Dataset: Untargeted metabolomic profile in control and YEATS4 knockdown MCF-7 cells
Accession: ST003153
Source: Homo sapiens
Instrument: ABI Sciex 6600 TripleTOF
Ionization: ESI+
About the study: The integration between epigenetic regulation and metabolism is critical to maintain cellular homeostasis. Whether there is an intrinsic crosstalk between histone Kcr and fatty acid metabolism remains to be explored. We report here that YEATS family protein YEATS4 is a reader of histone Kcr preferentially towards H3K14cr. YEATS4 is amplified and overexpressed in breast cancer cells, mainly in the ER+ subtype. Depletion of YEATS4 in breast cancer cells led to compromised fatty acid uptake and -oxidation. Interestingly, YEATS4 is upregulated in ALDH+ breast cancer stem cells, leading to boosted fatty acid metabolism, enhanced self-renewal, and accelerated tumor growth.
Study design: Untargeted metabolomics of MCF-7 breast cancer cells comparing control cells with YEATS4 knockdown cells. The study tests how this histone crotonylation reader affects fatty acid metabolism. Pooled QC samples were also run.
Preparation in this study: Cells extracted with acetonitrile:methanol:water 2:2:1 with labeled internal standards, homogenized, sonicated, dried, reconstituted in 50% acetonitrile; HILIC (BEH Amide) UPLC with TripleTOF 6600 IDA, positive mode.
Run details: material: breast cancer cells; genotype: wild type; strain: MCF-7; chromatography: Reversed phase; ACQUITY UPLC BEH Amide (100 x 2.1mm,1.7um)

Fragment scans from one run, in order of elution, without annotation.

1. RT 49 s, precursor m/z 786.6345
(86.098,1),
(184.079,66),
(185.082,1),
(780.588,14),
(786.631,100)

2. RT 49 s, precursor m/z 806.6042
(86.098,1),
(184.079,50),
(786.631,18),
(806.606,100)

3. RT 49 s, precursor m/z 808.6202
(86.099,1),
(184.079,47),
(185.080,1),
(806.606,9),
(808.615,100)

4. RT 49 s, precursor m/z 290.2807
(41.040,6),
(43.060,2),
(44.049,2),
(50.999,2),
(55.057,2),
(56.051,9),
(57.073,9),
(58.067,11),
(60.046,8),
(68.050,2),
(69.035,2),
(70.064,4),
(71.086,11),
(74.062,14),
(83.087,4),
(85.104,4),
(86.062,6),
(88.079,36),
(89.059,2),
(102.106,2),
(104.074,2),
(106.089,4),
(118.091,9),
(122.088,12),
(228.246,18),
(242.255,100),
(272.274,8),
(290.284,59)

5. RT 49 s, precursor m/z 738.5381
(242.257,1),
(311.274,4),
(597.512,100),
(738.540,4)

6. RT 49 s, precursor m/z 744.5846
(86.099,2),
(184.081,100),
(311.269,2),
(452.288,1),
(597.512,42),
(603.556,21),
(738.556,2),
(744.591,98)

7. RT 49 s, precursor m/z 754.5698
(86.098,1),
(184.079,80),
(613.544,1),
(746.598,7),
(754.572,100)

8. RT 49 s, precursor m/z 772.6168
(86.099,1),
(184.079,66),
(627.554,2),
(768.580,5),
(772.614,100)

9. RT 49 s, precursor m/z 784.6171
(86.098,1),
(184.081,52),
(185.082,1),
(186.083,1),
(782.600,19),
(784.618,100)

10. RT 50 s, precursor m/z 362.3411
(70.063,3),
(72.087,3),
(88.078,3),
(95.060,3),
(102.090,3),
(105.041,3),
(132.106,6),
(146.125,6),
(151.898,3),
(169.798,3),
(223.113,3),
(223.748,3),
(223.939,6),
(224.152,6),
(224.895,3),
(225.897,6),
(226.092,6),
(226.284,13),
(226.982,3),
(228.065,3),
(239.270,3),
(250.870,3),
(256.270,9),
(256.871,3),
(261.241,3),
(267.079,3),
(300.306,100),
(362.341,99)

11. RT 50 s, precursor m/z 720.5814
(53.932,1),
(60.067,1),
(86.104,1),
(117.092,3),
(125.006,1),
(132.093,1),
(165.969,1),
(184.079,100),
(185.080,3),
(186.079,1),
(191.818,1),
(192.873,1),
(256.270,3),
(258.109,1),
(272.339,1),
(290.095,1),
(300.301,9),
(352.387,1),
(362.341,13),
(368.766,1),
(376.991,1),
(412.905,1),
(456.422,1),
(464.337,1),
(468.925,1),
(497.172,1),
(597.525,3),
(720.578,80)

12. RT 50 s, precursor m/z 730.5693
(86.100,1),
(184.081,100),
(730.572,95)

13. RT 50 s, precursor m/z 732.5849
(86.100,1),
(184.079,100),
(730.568,10),
(732.587,90)

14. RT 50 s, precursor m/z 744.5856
(184.079,100),
(603.566,10),
(732.587,57),
(744.591,82)

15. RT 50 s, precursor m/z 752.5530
(86.099,2),
(184.081,100),
(569.473,1),
(597.512,1),
(611.530,10),
(693.465,2),
(746.598,41),
(752.550,94)

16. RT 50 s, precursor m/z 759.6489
(86.098,1),
(184.079,100),
(185.082,9),
(752.550,1)

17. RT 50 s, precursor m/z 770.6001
(184.081,36),
(185.082,3),
(759.606,100),
(770.604,15)

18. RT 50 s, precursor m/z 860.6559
(75.098,1),
(125.006,1),
(183.131,1),
(184.081,54),
(185.078,2),
(191.805,1),
(194.851,1),
(197.825,1),
(218.920,1),
(249.834,1),
(262.062,2),
(265.822,1),
(300.202,1),
(353.424,1),
(385.291,2),
(405.867,1),
(427.751,1),
(431.693,1),
(446.963,1),
(456.170,1),
(461.359,1),
(627.554,2),
(629.559,2),
(711.470,2),
(768.191,2),
(770.600,28),
(800.284,2),
(860.655,100)

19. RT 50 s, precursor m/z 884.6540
(184.081,32),
(381.230,1),
(385.288,1),
(526.348,1),
(648.451,1),
(829.582,1),
(860.655,12),
(866.578,1),
(884.647,100)

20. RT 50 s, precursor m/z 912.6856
(63.025,2),
(86.104,2),
(154.963,2),
(155.091,2),
(161.077,2),
(166.895,2),
(178.221,2),
(184.077,33),
(185.076,2),
(186.085,2),
(231.230,2),
(249.965,2),
(256.016,2),
(256.122,2),
(262.066,4),
(292.898,2),
(296.333,2),
(314.695,2),
(348.215,2),
(399.316,2),
(480.884,2),
(526.338,2),
(568.993,2),
(584.393,2),
(590.026,2),
(700.905,4),
(884.659,75),
(912.679,100)

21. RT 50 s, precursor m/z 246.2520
(41.040,2),
(42.041,1),
(43.056,5),
(44.052,1),
(45.046,1),
(55.059,2),
(56.040,1),
(56.903,1),
(57.072,18),
(58.071,2),
(58.998,1),
(62.065,2),
(67.056,1),
(70.067,46),
(70.878,2),
(71.089,5),
(76.025,1),
(79.009,1),
(81.074,1),
(85.103,3),
(88.078,44),
(101.044,2),
(102.094,16),
(106.088,33),
(184.207,3),
(202.223,5),
(228.241,22),
(246.255,100)

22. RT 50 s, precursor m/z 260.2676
(40.006,7),
(43.053,14),
(44.052,7),
(57.073,14),
(66.993,7),
(70.068,27),
(71.087,14),
(72.081,14),
(73.031,7),
(85.102,7),
(88.077,100),
(89.974,7),
(102.096,14),
(106.092,20),
(107.086,7),
(116.115,7),
(135.084,7),
(144.092,7),
(163.088,7),
(169.074,7),
(176.937,7),
(184.860,7),
(191.813,7),
(216.236,20),
(228.239,58),
(242.257,20),
(246.250,90),
(260.270,85)

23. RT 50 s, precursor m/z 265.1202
(54.035,6),
(69.100,6),
(71.957,6),
(81.050,12),
(83.095,6),
(88.071,6),
(89.898,6),
(90.115,6),
(93.985,6),
(96.005,6),
(106.086,6),
(112.055,6),
(114.066,6),
(117.039,18),
(122.070,18),
(123.083,12),
(136.064,18),
(138.818,6),
(144.050,29),
(148.060,6),
(149.087,100),
(150.101,23),
(151.069,6),
(177.058,6),
(181.058,18),
(196.970,49),
(223.981,97),
(252.000,12)

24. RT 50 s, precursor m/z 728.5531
(86.099,4),
(104.104,1),
(125.000,1),
(168.889,1),
(183.961,1),
(184.079,100),
(200.769,1),
(243.804,1),
(316.870,1),
(329.716,1),
(359.812,1),
(418.371,1),
(480.979,1),
(492.317,1),
(494.343,1),
(531.415,2),
(561.845,1),
(573.504,1),
(575.741,1),
(576.544,2),
(577.543,6),
(587.539,4),
(601.596,1),
(612.910,1),
(627.427,1),
(651.679,1),
(718.572,29),
(728.549,67)

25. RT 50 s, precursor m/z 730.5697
(86.098,1),
(184.079,100),
(730.568,90)

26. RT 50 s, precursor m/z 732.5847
(86.099,1),
(184.079,98),
(730.564,8),
(732.586,100)

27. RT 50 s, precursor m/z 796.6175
(184.079,38),
(732.579,100),
(737.486,2),
(796.615,11)

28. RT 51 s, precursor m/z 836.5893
(184.081,100),
(185.087,11),
(186.087,2),
(262.057,5),
(447.655,2),
(695.542,2),
(737.486,2),
(756.569,2),
(796.611,15),
(818.544,2)

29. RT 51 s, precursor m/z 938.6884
(83.934,5),
(137.054,5),
(154.858,5),
(161.115,5),
(184.081,27),
(210.806,5),
(249.927,5),
(308.155,5),
(312.219,5),
(404.656,5),
(423.651,5),
(424.001,5),
(446.672,5),
(505.874,5),
(511.217,5),
(540.287,5),
(542.471,5),
(543.758,5),
(551.774,5),
(558.253,5),
(577.608,5),
(619.427,10),
(644.424,5),
(650.492,5),
(743.506,5),
(755.769,5),
(888.676,32),
(938.693,100)

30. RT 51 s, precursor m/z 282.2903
(46.023,50),
(48.962,50),
(56.050,50),
(57.074,50),
(65.004,100),
(69.074,50),
(71.089,50),
(81.073,100),
(84.972,50),
(85.076,50),
(93.073,50),
(95.088,50),
(101.063,50),
(123.056,50),
(134.099,100),
(136.067,100),
(142.036,50),
(145.055,50),
(151.029,100),
(176.003,50),
(181.164,50),
(200.210,43),
(200.781,43),
(202.077,43),
(204.098,43),
(217.078,50),
(252.270,50),
(264.278,100)
